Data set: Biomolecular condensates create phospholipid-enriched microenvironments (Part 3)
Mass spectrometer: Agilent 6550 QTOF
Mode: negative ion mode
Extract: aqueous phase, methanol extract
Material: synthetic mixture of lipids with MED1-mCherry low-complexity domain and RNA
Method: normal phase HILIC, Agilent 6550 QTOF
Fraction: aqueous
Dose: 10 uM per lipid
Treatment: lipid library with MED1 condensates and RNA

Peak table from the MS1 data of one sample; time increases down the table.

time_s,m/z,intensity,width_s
1116,276.966,1.3e4,22
1116,183.032,7.3e3,38
1116,234.980,5.8e3,23
1118,233.980,7.6e3,27
1118,171.016,6.9e3,32
1118,286.912,3.1e4,20
1118,222.955,1.7e4,16
1118,144.994,1.6e4,45
1118,247.941,1.5e4,38
1118,288.909,1.4e4,19
1118,100.934,9.0e3,51
1118,364.891,7.5e3,18
1118,159.067,6.2e3,22
1118,227.041,5.6e3,15
1119,246.994,2.4e4,135
1119,194.989,1.8e4,128
1119,349.062,1.3e4,123
1119,532.982,8.9e3,14
1119,180.990,8.7e3,12
1119,255.963,7.6e3,37
1119,224.948,7.3e3,16
1119,371.868,7.0e3,16
1119,457.228,6.2e3,19
1119,372.867,5.7e3,13
1119,483.135,4.5e3,6
1120,103.004,1.6e4,23
1120,215.006,9.1e3,52
1120,218.989,5.7e3,17
1120,530.998,4.7e3,10
1121,210.932,3.4e4,22
1121,314.928,3.1e4,139
1121,168.989,1.9e4,63
1121,306.962,1.1e4,32
1121,311.902,1.0e4,28
1121,209.935,1.0e4,15
1121,306.908,1.0e4,25
1121,34.968,9.6e3,18
1121,171.102,8.1e3,36
1121,207.139,7.4e3,46
1121,430.835,7.2e3,23
1121,238.981,6.4e3,11
1121,545.993,6.1e3,11
1121,185.082,5.8e3,12
1121,42.001,5.7e3,10
1121,294.945,5.4e3,8
1121,328.084,5.4e3,5
1122,531.976,2.5e4,25
1122,248.940,1.6e4,17
1122,90.986,1.6e4,130
1122,276.991,1.3e4,125
1122,131.035,1.0e4,33
1122,170.018,9.8e3,117
1122,351.221,6.8e3,24
1123,42.999,1.6e4,82
1123,155.948,1.3e4,35
1123,116.928,1.2e4,22
1123,130.993,1.1e4,48
1123,358.994,9.1e3,118
1123,326.991,9.0e3,106
1123,120.977,8.0e3,46
1123,214.969,6.7e3,20
1123,277.180,5.9e3,19
1123,261.010,5.8e3,26
1123,73.029,5.6e3,14
1124,95.980,1.4e4,126
1124,170.082,1.4e4,18
1124,294.890,1.1e4,25
1124,293.177,1.1e4,31
1124,352.215,8.5e3,20
1124,340.926,7.4e3,35
1124,192.992,7.1e3,28
1124,300.968,6.0e3,28
1124,272.993,5.8e3,19
1125,272.088,1.1e4,14
1125,241.108,8.3e3,29
1125,182.987,7.4e3,9
1125,376.988,6.8e3,31
1125,474.848,6.3e3,16
1125,363.933,5.9e3,8
1126,136.992,1.7e4,129
1126,156.946,9.2e3,47
1126,139.997,9.0e3,33
1126,152.007,8.7e3,56
1126,270.988,7.2e3,4
1127,273.937,9.1e3,18
1127,174.041,8.1e3,12
1128,309.171,2.3e4,48
1128,171.067,2.2e4,22
1128,379.252,9.0e3,34
1129,220.990,1.7e4,43
1129,452.004,1.7e4,19
1130,456.000,1.6e4,20
1132,319.115,3.1e4,33
1132,271.940,1.3e4,19
1133,156.003,2.8e4,475
1133,346.000,2.7e4,35
1136,260.956,1.7e4,48
1137,327.081,3.1e4,163
1137,215.067,2.2e4,28
1140,212.972,2.2e4,75
